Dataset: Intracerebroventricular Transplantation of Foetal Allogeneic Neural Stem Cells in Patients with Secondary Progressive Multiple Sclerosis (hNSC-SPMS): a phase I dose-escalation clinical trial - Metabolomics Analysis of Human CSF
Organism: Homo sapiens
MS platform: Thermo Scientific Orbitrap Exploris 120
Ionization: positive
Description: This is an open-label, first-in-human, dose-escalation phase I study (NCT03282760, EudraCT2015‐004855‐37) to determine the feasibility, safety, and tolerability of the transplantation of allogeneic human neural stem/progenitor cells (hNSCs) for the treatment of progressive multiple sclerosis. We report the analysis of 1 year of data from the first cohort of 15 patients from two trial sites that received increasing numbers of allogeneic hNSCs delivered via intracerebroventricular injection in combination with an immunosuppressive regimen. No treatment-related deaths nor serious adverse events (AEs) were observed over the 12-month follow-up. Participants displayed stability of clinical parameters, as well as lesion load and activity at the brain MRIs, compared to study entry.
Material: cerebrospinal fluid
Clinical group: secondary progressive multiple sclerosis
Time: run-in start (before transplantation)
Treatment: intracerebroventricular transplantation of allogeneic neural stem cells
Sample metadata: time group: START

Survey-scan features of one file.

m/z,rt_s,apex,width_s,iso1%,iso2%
171.0950,141,1.9e5,1,-,-
309.2061,141,1.5e5,1,-,-
319.2243,141,5.3e4,6,-,-
113.0711,141,5.5e5,1,-,-
442.2589,141,4.7e5,1,22,-
397.2010,141,4.3e5,1,25,-
124.0871,141,4.0e5,1,-,-
440.2434,141,2.7e5,1,25,-
263.1278,141,1.2e5,1,-,-
163.0978,141,9.4e4,3,-,-
435.1570,141,8.7e4,1,-,-
470.2902,141,7.8e4,1,-,-
179.0927,141,4.7e4,4,-,-
361.5580,141,4.6e4,3,54,-
628.1952,141,7.4e5,2,52,33
644.1901,141,4.7e5,2,59,38
671.1264,141,6.2e4,2,60,34
431.2980,141,5.2e4,2,-,-
197.1536,141,5.1e4,1,-,-
382.0713,141,4.9e4,2,49,-
972.1646,141,4.2e4,2,96,58
649.1456,142,2.5e5,2,52,32
595.1373,142,2.1e5,2,43,26
387.2718,142,1.6e5,1,17,-
912.1979,142,1.4e5,5,76,61
145.9855,142,1.3e5,6,-,-
717.1328,142,9.4e4,2,56,35
209.1536,142,3.7e5,1,-,-
121.9663,142,1.1e5,6,-,-
579.1056,142,9.0e4,3,41,29
640.1057,142,5.3e4,1,-,-
653.1248,142,3.9e4,3,58,44
289.1540,142,7.4e5,1,13,-
113.0711,142,4.1e5,1,-,-
124.0871,142,3.4e5,1,-,-
343.2455,142,3.1e5,1,18,-
243.1355,142,1.7e5,1,-,-
87.0918,142,1.4e5,1,-,-
211.1093,142,1.3e5,1,-,-
330.1805,142,1.2e5,1,-,-
431.3158,142,5.7e4,1,-,-
716.1934,142,5.1e4,3,69,34
267.1720,143,6.5e5,2,14,-
299.2193,143,4.1e5,1,13,-
249.1850,143,3.5e5,1,13,-
610.1845,143,1.1e5,5,-,-
709.0914,143,6.2e4,3,48,51
277.2374,143,5.6e4,1,-,-
312.2298,143,4.4e4,1,-,-
241.1774,143,3.1e5,1,-,-
608.8772,143,1.2e5,8,-,-
428.3736,143,8.7e4,6,-,-
939.5961,143,7.0e4,3,64,23
219.1955,143,6.7e4,1,-,-
855.2069,143,5.7e4,6,-,-
556.8601,143,4.6e4,8,-,-
343.2244,143,4.5e4,1,-,-
744.8524,143,3.7e4,8,-,-
235.1693,143,4.1e5,1,-,-
487.0920,143,3.7e5,2,32,21
355.2844,143,2.3e5,1,-,-
381.2612,143,8.3e4,1,-,-
577.1059,143,6.2e4,2,44,-
407.1831,143,5.5e4,1,-,-
917.1532,143,1.1e5,8,81,70
637.1091,144,4.5e5,2,46,29
357.3000,144,3.2e5,1,20,-
375.3105,144,8.0e4,1,-,-
339.2894,144,6.9e4,2,-,-
632.1540,144,5.9e4,1,-,-
647.3924,144,3.7e4,2,-,-
465.2801,144,2.8e5,1,19,-
533.2675,144,4.9e4,2,-,-
294.9390,144,5.3e5,9,7,-
365.1360,144,5.0e5,1,19,-
417.3452,144,4.9e5,1,21,-
443.0312,144,4.5e5,1,22,19
135.0029,144,3.9e5,1,-,-
566.8889,144,2.8e5,5,11,-
433.0756,144,2.4e5,1,25,19
270.9777,144,2.3e5,1,-,-
741.1957,144,2.3e5,1,71,52
465.0133,144,1.6e5,2,32,16
396.0702,144,9.8e4,1,-,-
420.8851,144,9.2e4,14,-,-
335.2194,144,6.4e4,3,-,-
431.9174,144,5.9e4,8,-,-
474.9402,144,5.4e4,8,-,-
191.0710,144,4.5e4,1,-,-
499.9049,144,4.0e4,5,-,-
167.0554,144,7.4e5,2,4,6
113.0711,144,5.8e5,1,-,-
298.0819,144,5.8e5,2,12,8
124.0870,144,5.1e5,1,-,-
406.1386,144,4.8e5,2,27,15
355.0699,144,4.7e5,1,-,-
149.0449,144,4.2e5,2,-,-
415.0873,144,4.2e5,1,15,-
427.0678,144,3.5e5,1,-,-
190.0714,144,3.1e5,2,-,-
87.0918,144,3.1e5,1,-,-
83.0605,144,2.4e5,1,-,-
281.0509,144,1.7e5,2,-,-
634.8765,144,1.7e5,6,-,-
702.8639,144,1.4e5,6,-,-
123.0793,144,1.4e5,1,-,-
547.0700,144,1.3e5,1,-,-
356.0689,144,1.1e5,1,-,-
163.0978,144,1.0e5,2,-,-
469.0525,144,9.2e4,1,-,-
838.8385,144,9.2e4,5,-,-
101.0711,144,9.1e4,2,-,-
488.8726,144,8.8e4,8,-,-
357.0669,144,7.3e4,1,-,-
683.0438,144,7.0e4,1,-,-
434.1695,144,6.7e4,1,-,-
95.0605,144,6.2e4,2,-,-
393.1056,144,6.1e4,2,-,-
429.0653,144,5.9e4,1,-,-
600.9883,144,5.8e4,1,-,-
155.1291,144,5.6e4,1,-,-
375.0950,144,5.6e4,1,-,-
168.0550,144,5.2e4,2,-,-
132.9873,144,4.8e4,1,-,-
159.9690,144,4.7e4,2,-,-
906.8264,144,4.1e4,5,-,-
150.0444,144,4.1e4,2,-,-
859.1294,144,4.0e4,4,-,-
108.0684,144,3.9e4,1,-,-
73.0465,144,3.6e4,1,-,-
445.2563,145,9.0e4,1,-,-
313.2351,145,6.4e4,2,-,-
242.5325,145,5.4e4,2,-,-
338.1090,145,4.0e4,2,-,-
676.8648,145,3.7e4,7,-,-
373.2949,145,5.5e5,1,24,-
390.3216,145,4.9e5,1,17,-
383.2042,145,4.6e5,1,19,-
463.2644,145,4.6e5,1,25,-
407.1017,145,4.2e5,1,-,-
599.2395,145,1.4e5,1,-,-
735.2143,145,7.6e4,1,-,-
667.2266,145,7.4e4,1,-,-
531.2522,145,6.1e4,1,-,-
239.0950,145,3.9e5,1,-,-
221.0844,145,2.1e5,1,-,-
509.0739,145,1.9e5,1,35,-
367.2456,145,1.6e5,1,-,-
361.2221,145,8.4e4,1,-,-
114.0735,145,6.7e4,2,-,-
835.1242,145,6.2e4,1,54,-
240.0945,145,5.6e4,1,-,-
745.1544,145,5.3e4,2,54,50
762.1809,145,5.2e4,2,-,-
763.1808,145,4.6e4,1,66,-
241.0917,145,4.1e4,1,-,-
555.0795,146,4.1e5,1,38,23
931.2031,146,3.5e5,2,84,69
628.1951,146,2.9e5,3,58,37
912.1977,146,1.4e5,3,73,58
926.2461,146,1.3e5,2,83,69
776.2326,146,1.2e5,3,-,-
924.2708,146,1.0e5,2,-,-
777.2327,146,9.5e4,3,-,-
109.0225,146,9.3e4,3,-,-
301.0447,146,5.5e4,1,-,-
577.0616,146,5.2e4,1,-,-
594.1582,146,4.6e4,2,-,-
357.3000,146,2.4e5,2,-,-
145.9855,146,1.3e5,2,-,-
548.0590,146,8.6e4,3,-,-
780.8789,146,4.1e4,2,-,-
920.1516,146,3.8e4,8,-,-
558.1349,146,4.7e5,1,-,-
631.0778,146,4.5e5,1,51,30
585.0723,146,3.6e5,1,34,-
559.1318,146,3.4e5,11,55,-
567.0614,146,3.4e5,1,45,26
653.0598,146,1.8e5,1,-,-
597.1165,146,6.7e4,1,-,-
789.0343,146,5.9e4,1,-,-
691.0452,146,4.9e4,1,-,-
632.1537,146,3.0e5,1,-,-
583.0930,146,2.2e5,1,-,-
584.1867,146,1.5e5,1,-,-
593.1580,146,9.6e4,2,-,-
282.2792,146,8.2e4,3,-,-
697.0760,146,4.2e4,1,-,-
507.0662,147,5.4e4,2,-,-
105.0425,147,5.2e4,3,-,-
489.0559,147,4.8e4,2,-,-
124.0871,147,6.2e5,1,-,-
113.0711,147,5.7e5,1,-,-
87.0917,147,2.4e5,1,-,-
547.0589,147,1.7e5,4,-,-
121.9663,147,1.1e5,4,-,-
125.0711,147,6.3e4,1,-,-
88.1122,147,5.6e4,3,-,-
279.1591,147,4.2e5,1,-,-
149.0233,147,1.6e5,1,-,-
